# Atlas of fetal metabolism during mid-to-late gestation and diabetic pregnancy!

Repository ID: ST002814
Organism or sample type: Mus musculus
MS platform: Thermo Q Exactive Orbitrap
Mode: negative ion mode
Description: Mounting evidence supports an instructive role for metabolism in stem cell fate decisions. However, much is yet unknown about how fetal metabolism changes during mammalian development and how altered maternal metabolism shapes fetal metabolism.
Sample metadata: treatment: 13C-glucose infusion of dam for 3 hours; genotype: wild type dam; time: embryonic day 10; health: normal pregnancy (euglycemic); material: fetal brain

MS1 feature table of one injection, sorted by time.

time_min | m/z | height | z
8.30 | 156.018 | 2.8e4 | -
8.30 | 184.035 | 2.7e4 | -
8.30 | 218.030 | 2.7e4 | -
8.30 | 381.202 | 1.4e4 | -
8.35 | 487.099 | 8.9e4 | -
8.35 | 366.067 | 6.9e4 | -
8.35 | 132.035 | 5.8e4 | -
8.35 | 190.949 | 5.3e4 | -
8.35 | 304.060 | 5.0e4 | -
8.35 | 558.063 | 4.1e4 | -
8.35 | 243.098 | 3.8e4 | -
8.35 | 384.077 | 3.3e4 | -
8.35 | 392.096 | 3.0e4 | -
8.35 | 187.987 | 2.7e4 | -
8.40 | 429.057 | 1.6e5 | 1
8.40 | 80.973 | 1.6e5 | -
8.40 | 364.984 | 1.4e5 | -
8.40 | 183.030 | 9.3e4 | -
8.40 | 191.088 | 6.8e4 | -
8.40 | 355.051 | 6.3e4 | -
8.40 | 83.012 | 5.7e4 | -
8.40 | 162.040 | 5.6e4 | -
8.40 | 147.076 | 5.4e4 | -
8.40 | 280.103 | 5.0e4 | -
8.40 | 130.997 | 4.9e4 | -
8.40 | 260.023 | 4.8e4 | -
8.40 | 186.039 | 4.4e4 | -
8.40 | 149.033 | 4.3e4 | -
8.40 | 208.045 | 3.7e4 | -
8.40 | 213.001 | 3.5e4 | -
8.40 | 191.026 | 3.5e4 | -
8.40 | 129.057 | 3.4e4 | -
8.40 | 158.951 | 3.1e4 | -
8.40 | 128.979 | 3.0e4 | -
8.40 | 442.961 | 3.0e4 | -
8.40 | 207.050 | 2.5e4 | -
8.40 | 208.949 | 2.2e4 | -
8.40 | 217.015 | 2.0e4 | -
8.40 | 348.000 | 2.0e4 | -
8.40 | 191.030 | 1.9e4 | -
8.40 | 284.973 | 1.7e4 | -
8.40 | 144.029 | 1.6e4 | -
8.40 | 347.002 | 1.6e4 | -
8.40 | 166.956 | 1.4e4 | -
8.40 | 236.173 | 1.3e4 | -
8.45 | 85.028 | 1.7e5 | -
8.45 | 382.995 | 1.3e5 | 1
8.45 | 99.007 | 1.1e5 | -
8.45 | 363.033 | 8.8e4 | -
8.45 | 313.003 | 8.6e4 | -
8.45 | 291.012 | 7.9e4 | -
8.45 | 273.001 | 7.7e4 | -
8.45 | 337.041 | 7.4e4 | -
8.45 | 381.043 | 6.3e4 | -
8.45 | 203.066 | 4.4e4 | -
8.45 | 152.979 | 4.1e4 | -
8.45 | 243.087 | 3.4e4 | -
8.45 | 415.076 | 3.1e4 | -
8.45 | 365.047 | 2.9e4 | -
8.45 | 293.012 | 2.2e4 | -
8.45 | 337.055 | 2.1e4 | -
8.45 | 293.997 | 2.0e4 | -
8.45 | 408.991 | 1.7e4 | -
8.45 | 789.138 | 1.5e4 | -
8.51 | 390.980 | 1.4e5 | 1
8.51 | 372.970 | 8.6e4 | -
8.51 | 393.094 | 8.2e4 | -
8.51 | 315.050 | 8.0e4 | -
8.51 | 326.038 | 7.7e4 | -
8.51 | 427.052 | 6.4e4 | -
8.51 | 294.993 | 6.0e4 | -
8.51 | 409.042 | 5.6e4 | -
8.51 | 328.045 | 4.5e4 | -
8.51 | 147.009 | 4.3e4 | -
8.51 | 389.984 | 3.7e4 | -
8.51 | 210.109 | 3.4e4 | -
8.51 | 327.041 | 3.3e4 | -
8.51 | 317.057 | 3.0e4 | -
8.51 | 517.111 | 2.9e4 | -
8.51 | 424.036 | 2.9e4 | -
8.51 | 318.060 | 2.9e4 | -
8.51 | 468.958 | 2.7e4 | -
8.51 | 371.974 | 2.5e4 | -
8.51 | 129.023 | 2.2e4 | -
8.51 | 442.047 | 2.2e4 | -
8.51 | 312.007 | 2.2e4 | -
8.51 | 253.992 | 2.1e4 | -
8.51 | 287.967 | 1.6e4 | -
8.56 | 313.044 | 1.7e5 | -
8.56 | 443.045 | 1.2e5 | -
8.56 | 176.027 | 9.9e4 | -
8.56 | 817.109 | 9.8e4 | 1
8.56 | 122.023 | 9.1e4 | -
8.56 | 120.979 | 9.0e4 | -
8.56 | 632.099 | 8.1e4 | -
8.56 | 314.047 | 7.2e4 | -
8.56 | 288.005 | 7.1e4 | -
8.56 | 316.053 | 6.6e4 | -
8.56 | 421.116 | 5.7e4 | -
8.56 | 130.061 | 5.4e4 | -
